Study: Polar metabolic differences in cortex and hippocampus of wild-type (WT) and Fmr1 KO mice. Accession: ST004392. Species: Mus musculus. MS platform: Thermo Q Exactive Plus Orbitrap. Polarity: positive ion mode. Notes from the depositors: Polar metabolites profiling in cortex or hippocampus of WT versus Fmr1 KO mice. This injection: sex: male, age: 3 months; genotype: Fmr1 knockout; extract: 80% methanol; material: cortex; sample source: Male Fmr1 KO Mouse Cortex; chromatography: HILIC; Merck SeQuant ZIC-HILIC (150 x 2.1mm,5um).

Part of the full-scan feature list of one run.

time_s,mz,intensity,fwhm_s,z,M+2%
544,511.096,1.9e5,14,-,-
544,102.092,1.7e5,63,-,-
544,114.055,1.5e5,8,-,-
545,98.060,2.5e5,21,-,-
545,134.041,2.0e5,10,-,-
545,345.140,1.8e5,13,-,-
547,706.369,3.7e5,39,-,-
547,70.066,1.9e5,51,-,-
547,855.063,1.9e5,9,-,-
548,160.080,4.4e5,14,-,-
548,173.021,4.3e5,17,-,-
548,450.018,3.2e5,21,-,-
548,264.039,1.8e5,10,-,-
550,245.061,2.3e5,17,-,-
551,188.055,3.2e5,19,-,-
551,378.071,2.2e5,11,-,-
551,107.049,1.5e5,56,-,-
551,200.184,1.3e5,49,-,-
552,618.324,4.0e5,14,-,-
552,705.939,3.1e5,36,-,-
552,270.100,2.7e5,14,-,-
552,458.080,2.6e5,13,-,-
552,113.000,2.3e5,16,-,-
552,249.063,2.3e5,21,-,-
552,408.089,1.5e5,10,-,-
554,245.113,4.5e5,19,-,-
554,277.116,3.7e5,14,-,-
554,310.113,2.1e5,17,-,-
554,347.025,1.6e5,17,-,-
554,274.092,1.6e5,13,-,-
554,476.160,1.2e5,6,-,-
555,298.101,2.5e5,14,-,-
555,615.154,1.9e5,19,-,-
555,405.009,1.8e5,17,-,-
555,292.102,1.7e5,14,-,-
555,115.070,1.6e5,9,-,-
555,630.070,1.5e5,6,-,-
555,96.045,1.4e5,40,-,-
555,114.111,1.2e5,56,-,-
555,297.034,1.2e5,10,-,-
557,100.022,3.0e5,22,-,-
557,259.092,2.8e5,16,-,-
557,202.180,1.7e5,59,-,-
557,388.342,1.1e5,43,-,-
557,159.149,9.6e4,17,-,-
558,97.029,5.9e5,40,-,-
558,168.065,2.4e5,20,-,-
558,82.014,1.8e5,24,-,-
558,215.102,1.4e5,10,-,-
558,187.001,1.2e5,6,-,-
560,171.005,2.4e5,20,-,-
560,282.118,2.0e5,17,-,-
560,87.092,1.6e5,73,-,-
560,213.016,1.2e5,9,-,-
561,97.076,2.0e5,39,-,-
561,466.062,1.6e5,9,-,-
563,617.697,3.4e5,33,-,-
563,234.077,1.1e5,7,-,-
563,388.181,1.1e5,13,-,-
564,284.197,1.2e5,29,-,-
564,365.105,1.2e5,12,-,-
564,940.535,1.2e5,9,-,-
565,185.111,3.1e5,34,-,-
565,215.154,2.5e5,14,-,-
565,940.597,1.7e5,12,-,-
567,191.066,2.1e5,19,-,-
567,823.930,1.3e5,9,-,-
568,262.103,4.7e5,29,-,-
568,148.071,2.4e5,19,-,-
568,343.012,1.8e5,13,-,-
568,371.036,1.4e5,13,-,-
568,228.232,1.3e5,46,-,-
570,164.008,5.1e5,25,-,-
570,255.064,1.5e5,14,-,-
570,705.796,1.4e5,16,-,-
570,120.966,1.3e5,23,-,-
570,241.031,1.1e5,16,-,-
570,115.070,1.0e5,27,-,-
570,353.114,9.1e4,9,-,-
571,220.004,3.6e5,20,-,-
571,305.027,2.7e5,19,-,-
571,271.105,2.2e5,19,-,-
571,384.115,1.7e5,26,-,-
573,424.064,3.2e5,14,-,-
573,162.112,1.8e5,29,-,-
573,422.978,1.1e5,7,-,-
574,175.083,1.4e5,13,-,-
574,212.085,7.8e4,14,-,-
574,128.071,7.5e4,14,-,-
576,589.029,1.2e5,9,-,-
577,338.076,4.8e5,14,-,-
577,269.211,8.8e4,22,-,-
578,247.129,4.1e5,19,-,-
578,384.150,2.7e5,16,-,-
578,621.068,2.6e5,7,-,-
578,545.987,1.6e5,14,-,-
578,241.049,1.3e5,14,-,-
578,84.081,1.2e5,24,-,-
578,372.046,1.2e5,14,-,-
578,465.078,1.0e5,7,-,-
580,276.084,2.2e5,13,-,-
580,299.970,1.7e5,14,-,-
580,379.936,1.2e5,12,-,-
580,177.958,7.1e4,7,-,-
581,621.819,2.1e5,42,-,-
581,213.016,9.2e4,10,-,-
583,502.945,2.3e5,10,-,-
583,203.007,1.2e5,16,-,-
583,293.098,8.6e4,12,-,-
584,459.902,3.9e5,12,-,-
584,221.077,2.0e5,16,-,-
584,248.088,1.6e5,17,-,-
584,162.022,8.3e4,13,-,-
586,146.980,4.4e5,14,-,-
586,144.102,3.0e5,26,-,-
586,268.103,2.8e5,20,-,-
587,306.094,1.1e5,16,-,-
588,416.860,5.2e5,12,-,-
588,285.121,4.2e5,27,-,-
588,256.928,3.2e5,17,-,-
588,336.894,2.9e5,16,-,-
588,158.951,9.8e4,13,-,-
590,830.117,1.6e5,13,-,-
590,109.029,1.5e5,19,-,-
590,141.139,1.0e5,17,-,-
591,335.073,2.9e5,17,-,-
591,881.874,2.0e5,6,-,-
591,438.842,1.4e5,10,-,-
591,448.071,1.3e5,13,-,-
593,216.087,2.8e5,19,-,-
594,150.027,1.1e5,40,-,-
596,104.103,5.8e5,7,-,-
596,243.026,2.4e5,24,-,-
597,709.648,5.2e5,47,-,-
597,131.118,1.3e5,45,-,-
598,185.111,4.3e5,10,-,-
598,827.921,3.0e5,62,3,-
598,562.155,2.9e5,19,-,-
600,316.079,3.5e5,17,-,-
600,233.059,1.7e5,36,-,-
600,303.047,1.7e5,13,-,-
600,835.848,1.3e5,7,-,-
601,940.465,2.2e5,21,-,-
601,191.066,2.0e5,17,-,-
601,621.945,1.7e5,16,-,-
603,214.091,5.7e5,128,-,-
604,176.038,4.1e5,14,-,-
604,104.101,2.9e5,11,-,-
604,132.102,1.7e5,98,-,-
606,104.096,3.6e5,17,-,-
606,835.764,3.1e5,16,-,-
606,104.116,2.6e5,14,-,-
607,422.036,5.0e5,19,-,-
607,405.161,2.5e5,17,-,-
607,795.624,1.6e5,10,-,-
608,744.082,3.6e5,24,-,-
608,584.089,3.3e5,16,-,-
608,194.085,2.0e5,131,-,-
608,828.588,2.0e5,20,-,-
610,621.694,5.2e5,47,-,-
610,452.151,1.8e5,10,-,-
611,827.756,2.1e5,13,3,-
611,148.097,1.6e5,11,-,-
611,135.030,1.4e5,14,-,-
613,710.650,2.9e5,26,-,-
613,668.155,2.7e5,20,-,-
613,728.125,2.4e5,17,-,-
613,190.107,1.4e5,65,-,-
614,75.100,2.0e5,141,-,-
614,538.083,1.3e5,9,-,-
616,408.161,3.7e5,24,-,-
616,200.201,1.6e5,56,-,-
617,386.047,4.7e5,24,-,-
617,265.112,3.5e5,36,-,-
618,727.122,4.8e5,16,-,-
618,122.071,1.9e5,43,-,-
618,442.042,1.8e5,14,-,-
618,225.016,1.1e5,16,-,-
620,710.507,4.4e5,37,-,-
620,87.092,1.6e5,75,-,-
621,269.077,4.1e5,22,-,-
621,241.082,3.4e5,20,-,-
621,202.180,2.0e5,80,-,-
623,158.045,5.3e5,23,-,-
623,187.000,2.7e5,22,-,-
623,127.039,1.8e5,20,-,-
623,128.071,1.3e5,52,-,-
623,136.039,1.3e5,13,-,-
624,102.055,5.4e5,29,-,-
624,243.074,4.8e5,20,-,-
624,581.193,3.0e5,19,-,-
624,672.832,1.8e5,43,-,-
624,130.086,1.4e5,22,-,-
626,621.820,1.9e5,14,-,-
626,140.995,1.4e5,16,-,-
626,278.063,1.1e5,12,-,-
626,84.081,1.0e5,19,-,-
627,672.732,2.3e5,16,-,-
627,260.076,2.0e5,20,-,-
627,404.025,1.1e5,12,-,-
